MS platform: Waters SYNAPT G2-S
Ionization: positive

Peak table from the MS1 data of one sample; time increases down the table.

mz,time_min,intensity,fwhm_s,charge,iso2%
188.176,12.23,7.9e3,34,-,-
748.123,12.23,5.8e3,18,-,-
684.201,12.23,5.6e3,120,-,-
110.072,12.23,4.8e3,60,-,-
817.408,12.23,2.1e3,34,-,-
330.072,12.23,2.1e3,35,-,-
778.390,12.23,1.6e3,35,-,-
846.154,12.23,1.5e3,26,-,-
806.389,12.32,3.5e3,23,-,-
602.334,12.32,1.5e3,35,-,-
129.103,12.38,6.3e3,39,-,-
175.119,12.38,2.6e3,34,-,-
374.214,12.47,5.6e3,30,-,-
346.209,12.47,4.2e3,21,-,-
830.388,12.47,1.8e3,39,-,-
208.170,12.47,1.7e3,82,-,-
280.096,12.53,8.3e3,21,-,-
673.096,12.53,8.2e3,21,-,-
760.204,12.53,4.5e3,25,-,-
479.245,12.59,9.0e3,18,-,-
306.076,12.59,5.8e3,13,-,-
343.208,12.59,3.1e3,16,-,-
829.386,12.59,1.5e3,39,-,-
342.139,12.67,8.5e3,21,-,-
144.066,12.67,6.1e3,18,-,-
301.152,12.67,2.9e3,21,-,-
225.124,12.67,2.2e3,30,-,-
611.185,12.67,1.8e3,69,-,-
303.177,12.74,7.9e3,30,-,-
601.334,12.74,3.1e3,73,-,-
244.166,12.74,2.6e3,34,-,-
845.427,12.74,2.4e3,38,-,-
211.107,12.74,2.2e3,39,-,-
114.055,12.74,1.8e3,18,-,-
664.784,12.82,8.9e3,26,2,-
529.984,12.82,3.1e3,21,-,-
831.429,12.82,2.4e3,43,-,-
112.112,12.88,2.8e3,30,-,-
834.396,12.97,2.4e3,21,-,-
848.314,12.97,2.3e3,16,-,-
